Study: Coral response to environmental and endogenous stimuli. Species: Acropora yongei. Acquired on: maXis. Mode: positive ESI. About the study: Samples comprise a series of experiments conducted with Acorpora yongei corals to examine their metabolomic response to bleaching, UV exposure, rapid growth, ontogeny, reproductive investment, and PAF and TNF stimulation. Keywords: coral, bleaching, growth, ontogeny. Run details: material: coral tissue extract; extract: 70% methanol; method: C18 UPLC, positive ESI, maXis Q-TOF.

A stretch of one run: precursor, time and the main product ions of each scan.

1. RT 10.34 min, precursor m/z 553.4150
128.9496 ... 8, 158.9624 ... 15, 174.0349 ... 14, 181.1209 ... 7, 207.1729 ... 12, 216.9156 ... 9, 226.9518 ... 11, 239.9644 ... 13, 263.2170 ... 9, 265.9655 ... 10, 268.9435 ... 15, 270.2703 ... 10, 272.9171 ... 11, 277.2080 ... 4, 285.0125 ... 11, 290.0645 ... 11, 298.9132 ... 13, 300.8846 ... 7, 313.1201 ... 6, 313.1800 ... 100, 313.2962 ... 5, 314.1783 ... 20, 314.3786 ... 6, 315.1743 ... 28, 357.1142 ... 15, 377.1512 ... 13, 387.2985 ... 9, 417.2221 ... 10, 437.2292 ... 9, 485.3820 ... 12, 494.8857 ... 4, 507.9473 ... 14, 550.6229 ... 36, 551.3071 ... 9, 551.3515 ... 15, 551.6427 ... 11

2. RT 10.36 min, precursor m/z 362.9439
90.9767 ... 35, 134.9990 ... 22, 158.9628 ... 100, 159.9676 ... 26, 161.0063 ... 16, 226.9535 ... 30, 230.0624 ... 25, 232.0616 ... 16, 244.0827 ... 22, 295.0758 ... 25, 303.1852 ... 29, 304.1493 ... 16

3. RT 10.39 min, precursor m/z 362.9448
90.9746 ... 26, 158.9640 ... 100, 163.8953 ... 9, 176.9695 ... 26, 226.9495 ... 17, 230.0595 ... 34, 240.0540 ... 21, 242.0500 ... 20, 249.0732 ... 12, 273.1902 ... 11, 358.3980 ... 14, 361.1575 ... 18, 361.2558 ... 27

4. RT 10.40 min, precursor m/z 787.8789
134.9988 ... 16, 158.9653 ... 32, 174.9503 ... 20, 198.9771 ... 14, 200.9467 ... 17, 226.9494 ... 100, 243.9363 ... 17, 265.9612 ... 16, 294.9359 ... 35, 305.0799 ... 19, 309.1570 ... 18, 310.9261 ... 22, 311.9286 ... 26, 339.9393 ... 15, 348.8846 ... 26, 362.9300 ... 31, 375.9273 ... 18, 378.9128 ... 62, 379.9163 ... 30, 380.9402 ... 18, 390.1750 ... 16, 404.9018 ... 17, 404.9359 ... 18, 411.2035 ... 23, 430.8979 ... 21, 446.8957 ... 34, 447.9025 ... 40, 456.8411 ... 24, 514.8838 ... 15, 518.8198 ... 17, 519.0869 ... 17, 521.1566 ... 16, 584.9120 ... 17, 648.5590 ... 18, 675.2803 ... 20, 729.6424 ... 19

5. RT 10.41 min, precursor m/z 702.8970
135.0038 ... 5, 158.9648 ... 20, 159.9704 ... 4, 200.9477 ... 8, 226.9519 ... 100, 227.9544 ... 8, 294.9416 ... 28, 295.9521 ... 5, 298.9796 ... 5, 314.2703 ... 4, 335.1977 ... 5, 347.8492 ... 6, 362.9230 ... 36, 363.9357 ... 5, 365.9169 ... 3, 368.8885 ... 3, 406.9660 ... 3, 407.8900 ... 3, 429.2936 ... 4, 430.9123 ... 12, 431.9183 ... 5, 432.9259 ... 4, 463.8966 ... 3, 478.8377 ... 4, 498.9148 ... 6, 502.8887 ... 5, 549.3948 ... 3, 566.9080 ... 4, 627.5582 ... 4, 634.8733 ... 3, 683.8632 ... 5, 698.9973 ... 5, 699.9500 ... 5, 699.9869 ... 4, 700.5978 ... 4, 700.9455 ... 4

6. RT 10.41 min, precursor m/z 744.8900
135.0038 ... 21, 139.0340 ... 15, 158.9686 ... 22, 160.9662 ... 20, 170.9721 ... 18, 191.1095 ... 15, 200.9525 ... 90, 216.9221 ... 15, 226.9504 ... 44, 270.9866 ... 31, 294.9534 ... 19, 328.8949 ... 15, 336.9276 ... 100, 362.9352 ... 15, 393.2878 ... 21, 401.9430 ... 18, 404.9139 ... 30, 430.9232 ... 16, 436.8562 ... 16, 446.9428 ... 14, 469.9387 ... 14, 472.9052 ... 16, 474.9046 ... 20, 481.8692 ... 16, 489.8971 ... 17, 495.8486 ... 17, 516.4437 ... 15, 541.9287 ... 21, 567.3019 ... 14, 583.8810 ... 19, 593.2363 ... 16, 673.8039 ... 15, 712.8138 ... 16, 714.4938 ... 17, 741.6163 ... 15, 742.5760 ... 19

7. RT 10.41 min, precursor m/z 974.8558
218.9228 ... 12, 226.9552 ... 100, 228.9528 ... 18, 270.9751 ... 14, 281.1661 ... 12, 294.9362 ... 26, 362.9200 ... 41, 364.9278 ... 14, 379.9288 ... 15, 404.9130 ... 12, 412.8650 ... 12, 427.1685 ... 19, 430.9152 ... 90, 431.9326 ... 28, 472.9030 ... 12, 495.1929 ... 13, 498.8994 ... 31, 499.9246 ... 25, 545.1813 ... 12, 553.4700 ... 16, 566.8932 ... 38, 567.8840 ... 18, 584.8896 ... 19, 587.8503 ... 12, 624.8390 ... 16, 631.8331 ... 15, 635.8816 ... 12, 651.7527 ... 12, 700.8085 ... 13, 703.5403 ... 12, 705.5212 ... 13, 764.5485 ... 13, 770.8480 ... 14, 771.8738 ... 13, 820.7844 ... 12, 858.0538 ... 13

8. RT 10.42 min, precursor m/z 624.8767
129.9894 ... 15, 135.0052 ... 22, 135.0524 ... 11, 148.9335 ... 15, 158.9648 ... 16, 182.0549 ... 13, 190.9472 ... 14, 200.9526 ... 39, 206.9473 ... 14, 208.9534 ... 14, 218.9225 ... 26, 226.9517 ... 100, 227.7859 ... 13, 227.9481 ... 13, 241.0918 ... 12, 263.1195 ... 19, 284.9026 ... 20, 298.9521 ... 15, 311.1768 ... 13, 353.9108 ... 13, 356.0781 ... 20, 362.9193 ... 15, 367.2010 ... 16, 391.2461 ... 15, 391.3091 ... 13, 404.9214 ... 14, 408.8874 ... 15, 415.2705 ... 17, 420.8902 ... 15, 524.8310 ... 14, 567.4631 ... 13, 567.5769 ... 15, 622.3243 ... 13, 622.9003 ... 15, 623.3312 ... 16, 623.3678 ... 13

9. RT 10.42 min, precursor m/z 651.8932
106.9532 ... 19, 109.1044 ... 18, 158.9638 ... 31, 174.9530 ... 14, 176.9382 ... 11, 200.9533 ... 12, 226.9520 ... 100, 233.1699 ... 13, 243.9452 ... 19, 244.9233 ... 13, 244.9544 ... 12, 269.1044 ... 12, 282.9710 ... 23, 293.2127 ... 18, 294.9293 ... 14, 309.9808 ... 19, 310.9251 ... 34, 311.9352 ... 14, 312.8395 ... 12, 331.9010 ... 14, 336.9271 ... 19, 378.9248 ... 23, 379.0333 ... 13, 379.9172 ... 14, 393.2050 ... 18, 395.3112 ... 12, 399.1945 ... 13, 434.8867 ... 13, 462.8770 ... 13, 479.2167 ... 13, 488.8757 ... 15, 530.8757 ... 12, 598.8287 ... 13, 649.3365 ... 14, 649.4480 ... 17, 649.4988 ... 18

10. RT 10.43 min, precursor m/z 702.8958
158.9608 ... 20, 174.9484 ... 5, 193.0824 ... 6, 216.9199 ... 6, 226.2723 ... 5, 226.9510 ... 100, 227.9580 ... 7, 255.9722 ... 4, 265.9615 ... 5, 266.9744 ... 4, 275.0074 ... 6, 276.9316 ... 5, 280.8902 ... 4, 294.9389 ... 17, 301.2078 ... 5, 326.9031 ... 5, 343.1450 ... 4, 362.9285 ... 25, 363.9275 ... 12, 366.0172 ... 6, 371.1025 ... 5, 383.9090 ... 4, 430.9173 ... 10, 437.1858 ... 4, 450.8743 ... 7, 454.9530 ... 4, 484.2285 ... 4, 491.7860 ... 5, 515.4329 ... 4, 516.8074 ... 4, 556.0876 ... 5, 556.8764 ... 4, 569.4343 ... 4, 613.6389 ... 4, 616.4917 ... 5, 618.1185 ... 5

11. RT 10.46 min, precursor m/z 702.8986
158.9620 ... 9, 200.9564 ... 3, 226.9513 ... 100, 243.9338 ... 6, 251.1228 ... 3, 270.9685 ... 4, 286.1031 ... 4, 293.1241 ... 4, 294.9394 ... 13, 362.8435 ... 3, 362.9308 ... 20, 363.9352 ... 4, 366.9035 ... 4, 366.9951 ... 3, 394.8841 ... 3, 430.9152 ... 9, 432.9258 ... 4, 520.7265 ... 3, 556.8650 ... 3, 568.3690 ... 3, 571.4524 ... 3, 699.6362 ... 3

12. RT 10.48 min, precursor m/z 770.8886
158.9602 ... 25, 159.9600 ... 7, 175.9624 ... 8, 217.0125 ... 7, 226.9511 ... 100, 226.9811 ... 7, 227.9536 ... 11, 228.9523 ... 9, 242.9281 ... 8, 243.9769 ... 9, 265.9615 ... 9, 281.9971 ... 8, 294.9402 ... 17, 316.8965 ... 7, 323.0481 ... 6, 324.1508 ... 7, 353.1878 ... 6, 362.9261 ... 72, 366.3922 ... 6, 381.3064 ... 7, 394.8990 ... 6, 401.9301 ... 7, 404.9041 ... 7, 421.8943 ... 6, 430.9153 ... 27, 446.8956 ... 7, 466.2090 ... 6, 476.8920 ... 6, 498.9072 ... 7, 499.9019 ... 6, 504.9159 ... 7, 557.8741 ... 6, 634.7968 ... 6, 634.8655 ... 7, 673.9006 ... 7, 768.5858 ... 9

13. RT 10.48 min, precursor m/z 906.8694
139.0663 ... 13, 158.9623 ... 26, 216.9198 ... 18, 226.9525 ... 78, 242.9273 ... 10, 265.9561 ... 10, 294.9305 ... 22, 352.8961 ... 9, 362.9244 ... 47, 363.9430 ... 11, 404.9162 ... 13, 430.9101 ... 100, 431.9126 ... 11, 432.9244 ... 11, 438.8667 ... 10, 446.8745 ... 10, 455.1925 ... 11, 459.4186 ... 13, 484.3397 ... 11, 497.1247 ... 11, 498.9056 ... 26, 506.9482 ... 12, 522.3890 ... 11, 524.8312 ... 27, 566.8896 ... 24, 567.8928 ... 14, 609.9238 ... 16, 634.8741 ... 18, 668.3376 ... 12, 690.8745 ... 16, 694.9712 ... 11, 733.3889 ... 11, 744.7562 ... 12, 774.8387 ... 11, 776.8232 ... 11, 904.7425 ... 10

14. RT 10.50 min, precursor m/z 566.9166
90.9780 ... 5, 91.9821 ... 6, 95.0866 ... 4, 158.9638 ... 38, 159.9728 ... 5, 181.0762 ... 4, 200.9507 ... 3, 226.9525 ... 100, 227.9613 ... 5, 228.9560 ... 5, 240.0857 ... 4, 245.9868 ... 4, 265.1688 ... 4, 265.9666 ... 4, 282.2921 ... 3, 283.2794 ... 5, 294.9358 ... 6, 294.9706 ... 3, 298.9159 ... 6, 312.8680 ... 4, 327.1686 ... 6, 330.8362 ... 4, 351.3548 ... 4, 366.9153 ... 3, 367.2471 ... 3, 382.8948 ... 4, 453.7258 ... 5, 497.3259 ... 4, 520.4182 ... 5, 564.4288 ... 4, 564.8534 ... 6, 565.3383 ... 5

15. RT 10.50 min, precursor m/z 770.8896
140.9697 ... 11, 158.9618 ... 23, 202.9928 ... 12, 203.0381 ... 15, 224.8907 ... 9, 226.9516 ... 100, 293.1414 ... 9, 294.9391 ... 62, 306.7170 ... 9, 336.9346 ... 9, 340.9871 ... 9, 362.9274 ... 93, 363.9236 ... 11, 364.9243 ... 9, 393.1264 ... 9, 401.9513 ... 10, 411.2736 ... 9, 413.2617 ... 10, 430.9142 ... 44, 431.0566 ... 8, 431.9376 ... 10, 441.2979 ... 9, 465.1882 ... 10, 470.3318 ... 12, 490.8936 ... 9, 498.8986 ... 19, 511.8908 ... 9, 542.7449 ... 8, 546.8559 ... 10, 566.8931 ... 17, 570.3735 ... 8, 570.7919 ... 8, 638.8516 ... 9, 675.5155 ... 12, 704.4491 ... 13, 720.7374 ... 8

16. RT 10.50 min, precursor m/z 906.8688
106.9492 ... 12, 123.0506 ... 19, 129.0496 ... 20, 158.9616 ... 16, 175.9367 ... 17, 195.0976 ... 16, 200.9606 ... 13, 203.0608 ... 21, 215.1000 ... 17, 226.9521 ... 84, 294.9423 ... 16, 336.9200 ... 22, 362.9277 ... 78, 363.9213 ... 21, 428.9972 ... 18, 430.9149 ... 100, 434.8622 ... 12, 466.8938 ... 12, 491.2420 ... 12, 495.1225 ... 13, 498.9041 ... 49, 508.1429 ... 12, 538.1460 ... 16, 540.8918 ... 16, 566.8829 ... 37, 587.5355 ... 12, 608.8939 ... 12, 634.8187 ... 16, 634.8739 ... 29, 721.3627 ... 12, 734.8254 ... 12, 776.8144 ... 12, 838.8276 ... 13, 842.8487 ... 13, 904.6135 ... 13, 906.8655 ... 18

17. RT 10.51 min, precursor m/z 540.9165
129.9827 ... 11, 132.9836 ... 7, 133.0020 ... 15, 135.0017 ... 10, 158.9570 ... 10, 158.9753 ... 13, 159.9705 ... 12, 163.9494 ... 8, 174.9585 ... 13, 197.9742 ... 12, 198.9526 ... 13, 200.9536 ... 100, 202.0072 ... 10, 221.1282 ... 9, 226.9516 ... 18, 252.8732 ... 6, 254.9409 ... 9, 265.9536 ... 6, 268.8860 ... 13, 268.9578 ... 11, 272.9090 ... 6, 272.9544 ... 9, 283.2593 ... 11, 295.1791 ... 3, 301.2139 ... 4, 317.1774 ... 10, 330.8760 ... 7, 340.0469 ... 7, 343.8633 ... 9, 384.8405 ... 8, 407.2756 ... 8, 484.3586 ... 11, 498.2939 ... 12, 538.5939 ... 9, 539.3147 ... 7, 539.3609 ... 9

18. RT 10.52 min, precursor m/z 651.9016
107.9683 ... 15, 135.0040 ... 13, 158.9621 ... 79, 200.9510 ... 36, 226.9505 ... 100, 242.9218 ... 15, 243.9411 ... 52, 244.9484 ... 15, 244.9745 ... 23, 250.9464 ... 16, 265.1072 ... 15, 275.0959 ... 18, 305.1818 ... 18, 310.9256 ... 22, 310.9734 ... 13, 336.9273 ... 14, 337.9400 ... 20, 352.8934 ... 19, 362.9386 ... 16, 375.3886 ... 14, 378.8360 ... 17, 378.9484 ... 19, 422.8690 ... 14, 465.1066 ... 19, 465.7893 ... 14, 469.2922 ... 14, 472.8990 ... 15, 498.9071 ... 20, 529.1946 ... 14, 550.3287 ... 16, 559.6634 ... 18, 573.4147 ... 14, 577.4918 ... 15, 648.4667 ... 13, 649.3878 ... 20, 649.4624 ... 15

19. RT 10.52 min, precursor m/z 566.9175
90.9767 ... 5, 109.0980 ... 5, 154.9729 ... 4, 158.9624 ... 41, 159.9726 ... 4, 226.9517 ... 100, 227.9548 ... 10, 228.9561 ... 5, 230.8867 ... 4, 230.9300 ... 5, 239.0901 ... 4, 267.9756 ... 6, 294.9371 ... 9, 294.9767 ... 4, 299.2992 ... 3, 301.2063 ... 6, 310.3122 ... 6, 315.9302 ... 4, 327.3340 ... 6, 332.9273 ... 5, 335.2226 ... 5, 352.8925 ... 4, 353.1954 ... 4, 362.9132 ... 5, 370.8476 ... 4, 377.2215 ... 6, 432.1429 ... 4, 435.2389 ... 5, 451.3200 ... 3, 537.8400 ... 3, 548.4753 ... 5, 563.5057 ... 3, 564.5503 ... 5, 564.6448 ... 4, 565.3280 ... 4

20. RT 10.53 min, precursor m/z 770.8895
129.9847 ... 6, 155.0002 ... 5, 158.9594 ... 14, 179.0728 ... 7, 193.0786 ... 5, 213.0843 ... 9, 226.9505 ... 100, 227.9477 ... 6, 294.9388 ... 12, 304.9725 ... 7, 305.2227 ... 5, 362.9283 ... 39, 375.9277 ... 5, 383.2171 ... 5, 396.8711 ... 5, 397.1884 ... 6, 400.7621 ... 5, 415.1360 ... 6, 430.9142 ... 18, 437.3548 ... 7, 446.9294 ... 7, 455.1799 ... 8, 488.9073 ... 7, 498.0971 ... 6, 498.8966 ... 11, 502.4015 ... 6, 518.3396 ... 8, 555.8549 ... 5, 634.8873 ... 5, 658.8484 ... 8, 699.7961 ... 5, 701.3923 ... 6, 703.4441 ... 5, 728.8098 ... 5, 734.7890 ... 6, 769.2870 ... 6

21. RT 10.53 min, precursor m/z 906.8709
129.9847 ... 19, 133.9835 ... 13, 158.9643 ... 39, 216.9244 ... 15, 226.9503 ... 51, 227.9537 ... 13, 242.9321 ... 14, 294.9383 ... 14, 331.1540 ... 12, 362.9270 ... 66, 363.0856 ... 12, 363.9316 ... 14, 430.8530 ... 14, 430.9174 ... 100, 430.9777 ... 15, 431.9205 ... 15, 432.9251 ... 17, 437.3257 ... 14, 448.1377 ... 16, 496.9563 ... 13, 498.9001 ... 72, 498.9725 ... 21, 499.0303 ... 14, 499.9028 ... 21, 519.3278 ... 12, 566.8806 ... 16, 568.8759 ... 15, 625.8831 ... 14, 634.8804 ... 12, 634.8935 ... 20, 642.3407 ... 14, 702.8668 ... 21, 775.5870 ... 12, 787.8787 ... 16, 842.8350 ... 14, 903.6357 ... 16

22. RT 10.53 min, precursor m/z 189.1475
100.9595 ... 10, 118.0683 ... 12, 132.0897 ... 11, 133.0888 ... 12, 134.0951 ... 100, 135.0314 ... 5, 135.1019 ... 13, 146.0931 ... 18, 148.1118 ... 32, 149.1196 ... 55, 160.1212 ... 10, 172.1109 ... 12, 173.1060 ... 17, 174.0930 ... 13, 174.1186 ... 10, 187.1243 ... 12

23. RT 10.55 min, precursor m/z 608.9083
135.0000 ... 7, 158.9608 ... 6, 200.8072 ... 7, 200.9510 ... 37, 201.9529 ... 7, 207.0653 ... 7, 215.8189 ... 8, 226.9463 ... 16, 237.0795 ... 7, 249.1528 ... 6, 263.1278 ... 8, 265.9582 ... 8, 268.9449 ... 8, 270.9749 ... 6, 296.9391 ... 6, 336.9226 ... 100, 337.9542 ... 10, 341.0492 ... 6, 343.1768 ... 8, 345.1447 ... 7, 401.9261 ... 7, 404.9106 ... 15, 405.9303 ... 7, 406.9533 ... 7, 447.9102 ... 8, 472.8847 ... 11, 472.9129 ... 7, 502.8697 ... 7, 503.3161 ... 6, 514.9059 ... 7, 583.0797 ... 8, 602.8173 ... 7, 605.4559 ... 7, 606.3996 ... 7, 607.0513 ... 7, 607.4044 ... 7

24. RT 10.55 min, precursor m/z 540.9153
132.9889 ... 17, 135.0093 ... 20, 158.9610 ... 28, 181.0740 ... 12, 200.9494 ... 100, 201.9507 ... 16, 202.9818 ... 20, 226.9488 ... 61, 253.0918 ... 15, 255.2430 ... 11, 265.9579 ... 31, 268.9578 ... 11, 270.9752 ... 28, 271.9886 ... 18, 298.9040 ... 18, 298.9832 ... 13, 320.8491 ... 12, 336.9240 ... 43, 337.0110 ... 17, 338.0969 ... 12, 361.3096 ... 16, 362.9267 ... 23, 404.9066 ... 30, 407.1926 ... 19, 427.1062 ... 14, 430.9090 ... 17, 446.9126 ... 13, 470.3132 ... 14, 472.3612 ... 14, 472.9020 ... 10, 476.8573 ... 11, 483.5516 ... 12, 510.3324 ... 19, 532.8618 ... 11, 538.5828 ... 18, 539.1880 ... 14

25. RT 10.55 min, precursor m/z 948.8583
158.9633 ... 23, 200.9472 ... 24, 217.9379 ... 18, 226.9501 ... 100, 265.9599 ... 14, 294.9466 ... 13, 336.9379 ... 15, 347.1738 ... 14, 364.9237 ... 21, 373.0319 ... 16, 378.8896 ... 13, 397.2639 ... 15, 401.9276 ... 15, 404.9192 ... 24, 430.9164 ... 20, 443.2053 ... 14, 452.2125 ... 15, 469.9214 ... 14, 472.8961 ... 41, 474.9297 ... 16, 498.9090 ... 14, 538.2411 ... 17, 540.8818 ... 48, 543.9492 ... 17, 562.5087 ... 15, 566.8691 ... 16, 590.4457 ... 15, 605.8965 ... 15, 608.8723 ... 15, 611.9037 ... 16, 676.8572 ... 23, 700.8323 ... 16, 723.8042 ... 17, 745.8035 ... 18, 817.8074 ... 23, 916.8004 ... 15

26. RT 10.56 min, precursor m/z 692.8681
137.1311 ... 17, 140.9657 ... 15, 158.9659 ... 17, 200.9519 ... 15, 201.0470 ... 17, 216.9207 ... 45, 226.9476 ... 100, 228.9532 ... 13, 254.9855 ... 16, 265.9589 ... 14, 268.9350 ... 17, 270.9828 ... 21, 294.9329 ... 34, 296.1029 ... 16, 297.1621 ... 20, 300.9755 ... 18, 301.2000 ... 13, 311.1698 ... 13, 336.9167 ... 42, 352.8998 ... 21, 354.8935 ... 23, 362.9249 ... 29, 389.8612 ... 20, 398.8562 ... 15, 399.1782 ... 15, 404.9063 ... 18, 412.8685 ... 13, 421.8864 ... 15, 425.0809 ... 17, 447.9145 ... 13, 472.9064 ... 15, 510.3414 ... 14, 638.7584 ... 15, 658.8984 ... 14, 689.5768 ... 13, 690.5213 ... 25

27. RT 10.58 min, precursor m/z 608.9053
129.9885 ... 41, 134.9984 ... 20, 158.9626 ... 42, 187.0767 ... 20, 200.9507 ... 100, 201.9571 ... 16, 202.9511 ... 14, 226.9550 ... 15, 227.9400 ... 11, 255.2372 ... 15, 261.1307 ... 13, 262.1576 ... 20, 265.9543 ... 17, 268.9333 ... 14, 270.9713 ... 27, 293.1624 ... 14, 294.9404 ... 13, 313.1642 ... 12, 313.2981 ... 12, 331.1769 ... 13, 333.9570 ... 14, 336.9295 ... 27, 378.9155 ... 11, 379.9216 ... 12, 380.9580 ... 14, 408.8958 ... 12, 435.2731 ... 14, 446.9009 ... 12, 499.2446 ... 12, 540.8449 ... 13, 547.3300 ... 18, 553.7180 ... 11, 556.8272 ... 13, 606.3790 ... 18, 606.9203 ... 18, 607.2832 ... 11

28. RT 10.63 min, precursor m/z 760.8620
158.9647 ... 20, 200.9555 ... 13, 216.9256 ... 26, 226.9517 ... 100, 227.9864 ... 14, 240.9736 ... 16, 268.8554 ... 17, 294.9410 ... 20, 319.1462 ... 15, 325.1293 ... 15, 328.8974 ... 14, 336.8309 ... 16, 336.9312 ... 26, 338.9527 ... 14, 352.8994 ... 26, 353.1013 ... 16, 353.9058 ... 19, 362.9197 ... 14, 365.2498 ... 17, 378.9235 ... 19, 414.2720 ... 17, 420.8891 ... 56, 422.8877 ... 17, 430.9231 ... 21, 433.2972 ... 13, 489.8773 ... 16, 538.4161 ... 14, 540.8794 ... 15, 597.2060 ... 17, 598.8412 ... 15, 615.8452 ... 17, 669.1448 ... 15, 696.8656 ... 13, 721.8194 ... 14, 728.7710 ... 15, 757.5896 ... 14

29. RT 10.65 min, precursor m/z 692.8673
103.0115 ... 15, 134.9990 ... 11, 158.9617 ... 23, 189.0403 ... 12, 200.9508 ... 32, 216.9208 ... 35, 217.9430 ... 12, 226.9525 ... 100, 242.9181 ... 11, 265.9757 ... 12, 270.9714 ... 13, 284.9660 ... 15, 285.9344 ... 12, 286.9044 ... 12, 294.9494 ... 17, 304.9655 ... 18, 352.8954 ... 13, 353.9177 ... 14, 354.8956 ... 24, 356.0475 ... 15, 356.0775 ... 11, 362.9261 ... 16, 366.9106 ... 12, 375.1602 ... 16, 420.8822 ... 35, 421.1019 ... 12, 422.3198 ... 22, 422.8819 ... 16, 425.1424 ... 13, 466.3768 ... 16, 472.8936 ... 12, 478.8456 ... 13, 610.9420 ... 15, 629.5330 ... 16, 689.7715 ... 18, 690.5166 ... 29

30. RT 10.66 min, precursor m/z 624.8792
137.0555 ... 17, 158.9615 ... 27, 159.9726 ... 13, 197.0757 ... 13, 200.9520 ... 35, 216.9234 ... 25, 218.9144 ... 18, 219.9425 ... 11, 226.9523 ... 100, 230.9352 ... 12, 243.9335 ... 15, 266.1283 ... 12, 266.9731 ... 13, 283.8920 ... 11, 285.9302 ... 12, 289.0693 ... 11, 298.9278 ... 13, 301.1372 ... 12, 312.3077 ... 11, 316.9179 ... 10, 326.9158 ... 12, 336.9338 ... 21, 340.3618 ... 11, 352.9044 ... 13, 353.2516 ... 13, 353.9514 ... 17, 354.8829 ... 15, 411.8822 ... 10, 442.9037 ... 16, 443.2975 ... 13, 536.6776 ... 11, 540.8951 ... 12, 621.3903 ... 14, 621.6036 ... 12, 623.1874 ... 10, 623.3694 ... 23

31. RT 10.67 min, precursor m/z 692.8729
158.9654 ... 32, 200.9485 ... 20, 209.0795 ... 12, 216.9227 ... 33, 218.9210 ... 28, 226.9510 ... 100, 265.9690 ... 16, 270.9745 ... 17, 284.9053 ... 17, 333.9555 ... 11, 336.9290 ... 19, 351.8575 ... 17, 352.8927 ... 12, 353.8987 ... 11, 354.8917 ... 42, 362.9168 ... 15, 366.8798 ... 14, 375.9310 ... 17, 379.9163 ... 17, 388.8828 ... 12, 404.9012 ... 15, 412.9044 ... 11, 420.9055 ... 11, 422.8878 ... 12, 432.9124 ... 12, 443.2091 ... 13, 463.0729 ... 12, 472.9192 ... 27, 480.8419 ... 13, 519.2821 ... 13, 553.4874 ... 11, 555.3431 ... 16, 566.8030 ... 13, 566.8451 ... 13, 586.8633 ... 14, 627.5916 ... 12

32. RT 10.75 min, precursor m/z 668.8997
115.0741 ... 18, 129.9881 ... 16, 199.0936 ... 19, 200.9569 ... 14, 226.9487 ... 100, 242.0545 ... 15, 247.0621 ... 24, 265.9620 ... 15, 277.1830 ... 21, 283.2863 ... 14, 323.1529 ... 15, 326.8870 ... 17, 329.0215 ... 18, 336.9182 ... 28, 352.8971 ... 21, 353.9072 ... 15, 362.9175 ... 30, 393.2681 ... 16, 394.8910 ... 38, 396.8820 ... 16, 396.9177 ... 20, 404.9176 ... 17, 420.8615 ... 17, 430.9052 ... 16, 434.8990 ... 15, 458.3832 ... 17, 462.8672 ... 17, 498.9004 ... 22, 509.2275 ... 15, 566.8749 ... 32, 582.8784 ... 18, 604.8524 ... 16, 634.8828 ... 15, 665.4594 ... 16, 666.3992 ... 17, 667.3975 ... 20

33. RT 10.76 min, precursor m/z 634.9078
158.9615 ... 22, 209.0822 ... 3, 216.9193 ... 5, 226.0223 ... 4, 226.9511 ... 100, 227.9478 ... 15, 228.9505 ... 3, 233.1873 ... 4, 249.1515 ... 3, 256.9552 ... 3, 279.1165 ... 4, 294.9386 ... 6, 313.2646 ... 3, 326.8936 ... 3, 333.1737 ... 3, 343.2163 ... 3, 362.9250 ... 4, 396.0898 ... 3, 430.9117 ... 4, 434.8770 ... 3, 498.9050 ... 4

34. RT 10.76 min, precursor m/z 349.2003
120.0834 ... 100, 191.1171 ... 100, 230.0598 ... 96, 245.1125 ... 87, 275.1536 ... 67

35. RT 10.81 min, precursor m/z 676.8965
132.9900 ... 7, 135.0035 ... 10, 158.9646 ... 8, 174.9526 ... 10, 179.0672 ... 11, 200.9512 ... 100, 226.9510 ... 12, 242.9364 ... 10, 255.1180 ... 10, 265.9576 ... 15, 268.9404 ... 9, 270.9760 ... 10, 276.9299 ... 9, 294.9456 ... 14, 310.9162 ... 8, 333.9445 ... 8, 336.9216 ... 54, 337.9223 ... 12, 362.9222 ... 7, 366.8950 ... 11, 371.1654 ... 7, 399.2133 ... 7, 404.9092 ... 10, 413.2562 ... 9, 430.9040 ... 10, 446.9056 ... 10, 448.9170 ... 10, 462.8967 ... 7, 465.2509 ... 8, 472.8800 ... 12, 472.9147 ... 11, 476.8961 ... 11, 558.5038 ... 10, 583.8681 ... 7, 609.3928 ... 10, 639.1511 ... 9

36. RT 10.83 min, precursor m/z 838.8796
158.9635 ... 25, 216.9262 ... 8, 226.8915 ... 8, 226.9515 ... 100, 226.9845 ... 7, 227.9510 ... 7, 265.9565 ... 6, 294.9409 ... 27, 295.0215 ... 7, 306.2079 ... 7, 336.9342 ... 7, 362.9281 ... 41, 363.0215 ... 7, 363.9268 ... 6, 364.9264 ... 10, 381.3226 ... 8, 396.8914 ... 7, 410.1518 ... 6, 420.8818 ... 6, 430.9140 ... 83, 431.9235 ... 7, 432.9110 ... 7, 437.1923 ... 6, 453.1107 ... 6, 469.9126 ... 7, 497.9112 ... 8, 498.9102 ... 27, 526.8661 ... 10, 540.8918 ... 7, 566.8825 ... 14, 566.9557 ... 6, 616.7907 ... 6, 634.8666 ... 13, 663.8802 ... 6, 770.8441 ... 9, 807.8808 ... 7

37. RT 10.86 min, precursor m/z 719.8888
129.9986 ... 16, 158.9652 ... 20, 174.9506 ... 16, 200.9518 ... 25, 226.9522 ... 100, 227.9513 ... 14, 242.9481 ... 19, 243.9474 ... 23, 244.9703 ... 29, 247.0930 ... 11, 270.9754 ... 13, 271.0245 ... 11, 294.9533 ... 13, 310.9135 ... 21, 313.0124 ... 13, 328.9241 ... 12, 333.9472 ... 16, 378.9086 ... 17, 379.9171 ... 25, 397.1815 ... 12, 404.9351 ... 18, 430.9141 ... 22, 447.2336 ... 11, 447.9048 ... 26, 448.9018 ... 16, 455.8480 ... 12, 467.2896 ... 11, 491.3303 ... 17, 493.8524 ... 13, 513.3868 ... 13, 517.2812 ... 13, 572.8574 ... 13, 598.8439 ... 14, 599.8427 ... 14, 686.0672 ... 12, 717.4501 ... 12

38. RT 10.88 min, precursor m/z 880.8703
106.9488 ... 18, 175.1316 ... 16, 201.9470 ... 18, 216.9244 ... 20, 220.0101 ... 23, 226.9518 ... 100, 236.1416 ... 20, 336.9188 ... 14, 362.9212 ... 19, 362.9562 ... 15, 401.9486 ... 21, 404.9152 ... 18, 406.9568 ... 21, 430.9107 ... 34, 431.9172 ... 16, 452.8809 ... 15, 472.8967 ... 28, 473.3172 ... 17, 473.4774 ... 15, 498.9021 ... 16, 540.8908 ... 30, 542.8912 ... 18, 542.9341 ... 15, 566.8817 ... 19, 608.8796 ... 34, 610.9056 ... 18, 611.3250 ... 14, 623.3307 ... 15, 648.8631 ... 14, 652.6301 ... 14, 676.8566 ... 17, 677.8390 ... 16, 744.8524 ... 25, 864.7627 ... 14, 867.8262 ... 14, 873.8872 ... 18

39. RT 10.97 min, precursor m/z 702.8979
158.9628 ... 12, 190.9298 ... 4, 223.1410 ... 4, 226.9511 ... 100, 227.0016 ... 4, 228.9578 ... 4, 239.9734 ... 4, 271.1246 ... 3, 292.9320 ... 3, 294.9370 ... 14, 336.6589 ... 4, 362.9264 ... 26, 363.9358 ... 5, 364.9384 ... 3, 366.8943 ... 3, 371.1647 ... 3, 430.9123 ... 8, 430.9447 ... 4, 431.9354 ... 4, 453.8548 ... 4, 498.9091 ... 4, 502.8827 ... 4, 557.0974 ... 4, 569.3680 ... 4, 579.9113 ... 3, 634.8685 ... 3, 673.0365 ... 3, 684.5526 ... 3, 700.3576 ... 3

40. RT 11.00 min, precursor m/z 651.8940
135.0040 ... 14, 158.9622 ... 36, 200.9450 ... 30, 226.9510 ... 100, 227.9543 ... 13, 239.9531 ... 18, 240.9066 ... 14, 242.9249 ... 16, 243.9389 ... 24, 256.9627 ... 17, 265.9569 ... 12, 270.9884 ... 13, 289.1885 ... 21, 294.9521 ... 11, 298.9098 ... 16, 311.9323 ... 12, 312.9630 ... 14, 315.2027 ... 14, 326.8986 ... 11, 330.8941 ... 17, 336.3248 ... 18, 353.0953 ... 17, 362.1618 ... 11, 380.9462 ... 11, 386.8734 ... 14, 393.2724 ... 16, 473.9036 ... 19, 480.3766 ... 14, 489.8887 ... 16, 509.3094 ... 21, 519.2203 ... 14, 519.3427 ... 14, 565.8292 ... 12, 606.8478 ... 12, 649.4047 ... 11, 649.4939 ... 12
